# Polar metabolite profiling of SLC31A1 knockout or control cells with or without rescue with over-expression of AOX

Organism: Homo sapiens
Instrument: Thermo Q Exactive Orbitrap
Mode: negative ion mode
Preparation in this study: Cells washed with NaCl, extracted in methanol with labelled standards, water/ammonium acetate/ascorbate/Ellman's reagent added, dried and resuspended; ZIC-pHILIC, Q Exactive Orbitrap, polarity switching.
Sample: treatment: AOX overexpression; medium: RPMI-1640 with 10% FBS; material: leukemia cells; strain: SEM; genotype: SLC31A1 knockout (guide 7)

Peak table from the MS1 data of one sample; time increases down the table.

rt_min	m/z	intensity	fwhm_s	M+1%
8.77	126.003	7.0e5	12	-
8.77	271.004	3.8e5	7	-
8.77	342.077	3.1e5	10	-
8.77	475.090	2.6e5	6	-
8.77	417.069	2.2e5	4	-
8.77	321.082	2.2e5	12	-
8.80	102.020	5.7e5	33	-
8.80	456.087	5.4e5	12	-
8.80	393.014	4.4e5	13	-
8.80	302.035	4.2e5	6	-
8.80	266.060	3.8e5	20	-
8.80	619.100	3.2e5	12	-
8.82	365.037	7.0e5	16	-
8.82	440.105	5.7e5	15	-
8.82	152.989	5.3e5	42	-
8.82	361.048	5.3e5	21	-
8.82	322.022	5.0e5	13	6
8.82	350.050	3.8e5	12	-
8.82	618.102	2.9e5	4	-
8.82	349.043	2.8e5	4	-
8.82	285.025	2.5e5	4	-
8.84	351.022	1.8e5	18	-
8.85	83.014	1.5e6	34	-
8.85	375.003	7.9e5	19	-
8.85	523.092	4.3e5	10	-
8.85	311.062	3.6e5	7	-
8.85	571.000	3.2e5	16	-
8.85	471.071	3.1e5	9	-
8.85	496.094	2.8e5	4	-
8.87	264.073	1.2e6	13	-
8.87	175.270	1.0e6	9	-
8.87	257.982	7.9e5	6	-
8.87	73.029	7.2e5	25	-
8.90	131.035	1.2e6	24	-
8.90	253.002	1.0e6	5	3
8.90	229.977	7.0e5	4	-
8.90	175.316	7.0e5	9	-
8.90	363.038	4.6e5	4	-
8.90	353.994	4.0e5	4	-
8.90	365.052	3.5e5	4	-
8.90	376.007	3.4e5	4	-
8.92	524.094	9.0e4	10	-
8.92	88.012	4.8e5	19	-
8.92	263.041	4.5e5	4	-
8.92	458.039	3.5e5	4	-
8.92	450.088	2.8e5	4	-
8.92	366.040	2.7e5	4	-
8.92	389.073	2.4e5	4	-
8.95	389.013	5.9e5	24	-
8.95	572.001	2.9e5	4	-
8.95	467.115	2.8e5	40	-
8.97	310.078	1.2e5	25	-
8.97	549.059	8.8e4	27	-
8.97	157.014	8.8e5	21	-
8.97	272.089	7.1e5	17	-
8.97	593.119	3.0e5	4	-
8.97	411.078	2.4e5	4	-
9.00	374.042	9.5e5	41	-
9.00	838.141	8.7e5	12	-
9.00	98.967	6.2e5	10	-
9.00	334.077	5.1e5	68	-
9.00	350.049	4.3e5	4	-
9.00	662.105	3.6e5	17	-
9.00	265.020	3.3e5	4	-
9.00	311.062	3.0e5	4	-
9.00	437.021	2.8e5	4	-
9.00	349.079	2.7e5	4	-
9.00	445.078	2.4e5	4	-
9.00	451.071	2.2e5	4	-
9.00	450.087	2.2e5	4	-
9.02	423.079	9.1e5	12	9
9.02	226.996	5.9e5	4	-
9.02	176.090	5.3e5	9	-
9.02	291.072	3.2e5	15	-
9.02	383.065	2.0e5	6	-
9.04	175.046	1.2e6	6	-
9.04	441.089	5.6e5	14	-
9.04	379.069	4.8e5	10	-
9.04	248.050	3.3e5	16	-
9.04	390.037	2.6e5	4	-
9.04	349.042	2.4e5	4	-
9.06	663.107	1.0e5	12	-
9.07	131.046	1.5e6	13	-
9.07	154.015	7.3e5	21	-
9.07	573.033	6.1e5	14	-
9.07	301.057	5.2e5	12	-
9.07	251.041	5.0e5	21	-
9.07	425.095	4.6e5	33	-
9.07	507.080	4.4e5	21	13
9.07	395.084	3.9e5	18	8
9.07	337.077	3.3e5	13	-
9.07	350.063	2.9e5	4	-
9.07	266.060	2.6e5	4	-
9.07	380.093	2.4e5	4	-
9.07	535.074	2.4e5	6	-
9.07	429.049	2.3e5	4	-
9.07	490.074	2.3e5	4	-
9.07	451.073	2.0e5	6	-
9.07	495.080	2.0e5	3	-
9.09	378.075	7.6e4	12	-
9.09	182.010	1.2e6	21	-
9.09	161.009	8.4e5	31	-
9.09	261.073	8.1e5	9	-
9.09	371.084	6.2e5	7	6
9.09	193.036	5.2e5	7	-
9.09	257.982	5.1e5	6	-
9.09	174.780	4.7e5	12	-
9.09	381.049	4.0e5	4	-
9.09	273.073	3.5e5	4	-
9.09	381.068	3.5e5	10	-
9.09	263.041	3.0e5	4	-
9.09	333.069	2.3e5	24	-
9.09	234.992	2.1e5	27	-
9.09	226.997	2.0e5	4	-
9.09	253.057	1.9e5	4	-
9.09	408.085	1.5e5	4	-
9.11	379.089	6.5e5	25	-
9.11	324.066	3.8e5	30	-
9.12	175.048	1.3e6	6	-
9.12	229.977	8.7e5	12	-
9.12	181.992	6.4e5	28	-
9.12	161.046	5.3e5	9	-
9.12	431.095	3.0e5	10	-
9.12	309.083	2.4e5	4	-
9.12	361.078	2.4e5	15	-
9.12	233.031	2.2e5	4	-
9.12	506.085	2.2e5	4	-
9.12	540.054	2.1e5	13	-
9.12	274.057	1.9e5	18	-
9.12	307.069	1.7e5	4	-
9.12	283.068	1.5e5	4	-
9.12	307.989	1.5e5	10	-
9.12	394.053	1.5e5	15	-
9.12	339.960	1.4e5	21	-
9.14	278.060	1.3e6	30	-
9.14	175.002	6.5e5	6	-
9.14	396.999	5.7e5	8	-
9.14	188.056	5.0e5	10	-
9.14	291.036	4.7e5	12	-
9.14	148.994	4.6e5	50	-
9.14	369.057	4.6e5	18	-
9.14	287.041	4.4e5	18	-
9.14	140.983	3.5e5	9	-
9.14	327.048	2.8e5	10	-
9.14	255.062	2.8e5	6	-
9.14	227.202	1.8e5	4	-
9.14	325.067	1.3e5	9	-
9.17	175.042	8.3e5	10	-
9.17	309.019	5.5e5	8	-
9.17	219.051	5.1e5	12	-
9.17	201.021	4.2e5	27	-
9.17	463.110	2.8e5	4	-
9.17	365.055	2.3e5	6	-
9.17	481.084	2.0e5	24	-
9.17	433.062	1.9e5	9	9
9.17	574.036	1.8e5	9	-
9.17	223.046	1.6e5	4	-
9.17	442.093	1.3e5	12	-
9.19	342.077	1.5e5	7	-
9.19	295.068	5.5e5	27	5
9.19	213.982	4.8e5	55	-
9.19	347.044	4.6e5	25	-
9.19	100.040	4.3e5	124	-
9.19	460.079	4.1e5	21	-
9.19	259.046	3.4e5	30	-
9.19	468.100	3.1e5	15	-
9.19	189.004	3.0e5	15	-
9.19	390.037	2.4e5	6	-
9.19	333.047	2.2e5	7	-
9.19	133.014	2.2e5	6	-
9.19	505.064	2.1e5	13	-
9.19	389.035	2.0e5	4	-
9.19	381.105	1.7e5	7	-
9.19	365.075	1.5e5	3	-
9.19	381.049	1.4e5	15	-
9.19	448.079	1.2e5	12	-
9.21	461.075	1.2e6	33	29
9.21	393.049	1.0e6	22	-
9.22	292.068	9.5e5	19	14
9.22	361.023	6.6e5	9	-
9.22	197.007	5.9e5	16	-
9.22	235.046	5.0e5	17	-
9.22	221.031	4.9e5	12	-
9.22	489.069	4.0e5	12	-
9.22	141.020	3.2e5	21	-
9.22	130.015	3.1e5	63	-
9.22	309.047	3.0e5	34	-
9.22	421.063	2.9e5	7	-
9.22	619.100	2.9e5	9	-
9.22	93.035	2.3e5	9	-
9.22	499.095	1.9e5	10	-
9.22	682.133	1.5e5	7	18
9.22	329.052	1.4e5	4	-
9.22	332.034	1.2e5	4	-
9.22	353.037	1.2e5	4	-
9.22	551.069	1.1e5	7	-
9.22	288.045	1.1e5	4	-
9.22	397.112	1.0e5	19	-
9.24	86.001	6.4e5	15	-
9.24	254.991	4.8e5	9	-
9.24	177.004	3.9e5	12	-
9.24	187.025	3.8e5	16	-
9.24	377.073	3.1e5	20	-
9.24	331.032	2.8e5	10	-
9.24	351.093	2.4e5	18	-
9.24	395.064	2.4e5	19	-
9.24	497.079	2.0e5	4	-
9.24	233.031	1.8e5	9	-
9.24	231.062	1.8e5	4	-
9.24	262.057	1.7e5	16	-
9.24	523.074	1.7e5	19	-
9.24	227.202	1.6e5	7	-
9.24	280.983	1.0e5	4	-
9.24	232.046	1.0e5	10	-
9.24	488.075	1.0e5	7	-
9.27	293.052	8.0e5	24	15
9.27	178.992	3.8e5	93	-
9.27	345.083	2.8e5	8	5
9.27	387.067	2.3e5	14	-
9.27	427.074	2.2e5	7	-
9.27	201.982	2.0e5	7	-
9.27	279.073	1.5e5	4	-
9.27	411.105	1.5e5	36	-
9.27	230.067	1.4e5	4	-
9.27	571.055	1.4e5	4	-
9.27	247.094	1.4e5	4	-
9.27	327.034	1.3e5	10	-
9.27	594.124	8.8e4	4	-
9.29	337.042	5.1e5	19	-
9.29	174.959	4.2e5	10	-
9.29	392.053	3.8e5	18	-
9.29	265.020	3.4e5	23	-
9.29	405.068	3.3e5	28	-
9.29	363.093	2.2e5	19	-
9.29	515.089	1.8e5	9	10
9.29	126.020	1.8e5	79	-
9.29	408.060	1.3e5	13	-
9.32	175.043	6.5e5	9	-
9.32	169.015	4.2e5	27	-
9.32	137.025	2.7e5	78	-
9.32	142.015	2.4e5	10	-
9.32	102.020	2.1e5	27	-
9.32	120.999	2.0e5	9	-
9.32	451.091	1.6e5	12	-
9.32	111.020	1.4e5	22	-
9.32	417.067	1.4e5	9	-
9.32	317.033	1.4e5	13	-
9.32	408.078	1.4e5	6	-
9.32	285.026	1.4e5	13	-
9.32	257.031	1.0e5	9	-
9.32	521.059	1.0e5	4	-
9.32	459.059	9.9e4	9	-
9.32	436.023	9.0e4	4	-
9.32	372.004	8.6e4	4	-
9.34	80.965	9.3e5	22	-
9.34	104.035	3.8e5	12	-
9.34	363.058	3.0e5	16	-
9.34	146.051	2.3e5	12	-
9.34	123.009	2.1e5	27	-
9.34	226.036	1.3e5	4	-
9.34	313.079	1.3e5	4	-
9.34	410.029	1.2e5	13	-
9.34	375.017	8.4e4	4	-
9.34	328.051	8.3e4	3	-
9.34	563.108	8.3e4	12	-
9.37	74.025	7.2e5	21	-
9.37	366.069	2.9e5	26	-
9.37	193.008	2.9e5	40	-
9.37	273.025	2.4e5	12	-
9.37	467.104	2.0e5	16	-
9.37	355.052	1.9e5	11	-
9.37	319.049	1.8e5	16	-
9.37	279.073	1.7e5	13	-
9.37	322.078	1.5e5	7	-
9.37	115.076	1.4e5	15	-
9.37	575.110	1.4e5	4	-
9.37	338.074	1.3e5	42	-
9.37	409.011	7.5e4	21	-
9.37	246.034	7.1e4	4	-
9.37	426.098	7.0e4	30	-
9.39	102.056	9.0e5	13	-
9.39	71.014	8.0e5	9	-
9.39	183.030	2.6e5	16	-
9.39	125.025	2.5e5	43	-
9.39	344.061	2.3e5	10	-
9.39	147.043	2.1e5	9	-
9.39	289.057	2.0e5	11	-
9.39	123.057	2.0e5	27	-
9.39	199.171	1.8e5	9	-
9.39	134.049	1.7e5	6	-
9.39	108.042	1.2e5	9	-
9.39	294.084	1.0e5	4	-
9.39	537.109	9.9e4	6	-
9.39	447.090	9.5e4	3	-
9.39	344.979	8.6e4	3	-
9.39	401.074	7.8e4	6	-
9.39	397.099	7.2e4	4	-
9.39	370.061	7.2e4	4	-
9.42	152.060	8.2e5	12	-
9.42	129.039	4.6e5	13	-
9.42	175.001	3.7e5	7	-
9.42	168.028	2.9e5	7	-
9.42	390.081	2.8e5	10	-
9.42	279.061	2.1e5	33	9
9.42	160.025	2.0e5	28	-
9.42	115.040	1.9e5	351	-
9.42	360.026	1.7e5	4	-
9.42	112.004	1.6e5	40	-
9.42	229.959	1.5e5	6	-
9.42	281.052	1.2e5	27	-
9.42	114.056	1.2e5	6	-
9.42	303.054	1.1e5	4	-
9.42	237.061	1.0e5	6	-
9.42	241.036	9.1e4	6	-
9.42	100.012	9.0e4	7	-
9.42	261.026	8.3e4	4	-
9.42	84.992	8.2e4	6	-
9.42	275.091	8.0e4	22	-
9.42	422.095	7.8e4	4	-
9.42	620.104	7.5e4	4	-
9.44	426.956	8.3e5	19	-
9.44	130.051	4.1e5	18	-
9.44	229.036	3.4e5	12	-
9.44	127.999	3.3e5	53	-
9.44	327.048	2.8e5	15	28
9.44	153.019	2.6e5	15	-
9.44	199.025	2.2e5	30	-
9.44	143.072	1.9e5	21	-
9.44	535.027	1.7e5	22	-
9.44	93.035	1.7e5	99	-
9.44	140.983	1.7e5	16	-
9.44	451.073	1.4e5	34	-
9.44	255.063	1.3e5	4	-
9.44	591.103	1.0e5	4	-
9.44	231.015	8.2e4	4	-
9.44	256.047	8.2e4	4	-
9.44	539.127	7.9e4	4	-
9.44	382.966	7.3e4	6	-
9.44	565.107	7.2e4	3	-
9.46	261.073	3.4e5	14	-
9.46	350.074	9.2e4	7	-
9.46	214.049	1.4e6	10	-
9.46	174.965	1.1e6	7	-
9.46	218.031	6.3e5	46	-
9.46	201.041	4.0e5	30	-
9.46	203.020	3.1e5	10	-
9.46	153.031	2.2e5	82	-
9.46	329.113	2.0e5	9	-
9.46	157.087	1.5e5	18	-
9.46	159.030	1.4e5	18	-
9.46	387.068	1.4e5	28	-
9.46	394.065	1.3e5	6	-
9.46	505.144	1.0e5	8	-
9.46	428.952	8.6e4	10	-
9.46	362.043	7.6e4	6	-
9.46	362.025	7.3e4	4	-
9.46	446.107	7.3e4	4	-
9.46	338.046	7.2e4	4	-
9.48	278.999	2.2e5	12	-
9.48	401.017	1.8e5	13	-
9.48	427.959	1.2e5	20	-
9.49	534.123	1.1e6	9	21
9.49	135.057	5.3e5	47	-
9.49	139.023	3.1e5	87	-
9.49	893.227	2.1e5	6	-
9.49	171.139	2.1e5	76	-
9.49	114.020	1.6e5	28	-
9.49	88.040	1.6e5	12	-
9.49	200.998	1.6e5	22	-
9.49	233.031	1.6e5	3	-
9.49	136.994	1.2e5	6	-
9.49	255.015	9.8e4	4	-
9.49	223.046	8.8e4	7	-
9.49	365.074	7.8e4	6	-
9.49	258.062	7.8e4	4	-
9.51	358.092	3.0e5	10	6
9.51	168.043	1.2e6	15	-
9.51	78.959	7.0e5	9	-
9.51	205.036	4.5e5	12	-
9.51	218.036	3.0e5	12	-
9.51	225.065	2.9e5	9	-
9.51	154.028	2.5e5	9	-
9.51	283.067	2.0e5	15	-
9.51	136.040	2.0e5	133	-
9.51	283.265	1.8e5	136	-
9.51	118.051	1.7e5	18	-
9.51	286.920	1.6e5	14	-
9.51	227.961	1.5e5	3	-
9.51	909.220	1.4e5	9	-
9.51	151.051	1.3e5	21	-
9.51	183.971	1.2e5	10	-
9.51	150.002	9.7e4	12	-
9.51	230.986	9.1e4	9	-
9.51	223.029	7.6e4	6	-
9.51	241.218	7.1e4	4	-
9.54	550.118	1.0e6	9	17
9.54	174.962	4.8e5	4	-
9.54	319.079	4.6e5	37	-
9.54	122.985	4.6e5	13	-
9.54	152.012	3.2e5	15	-
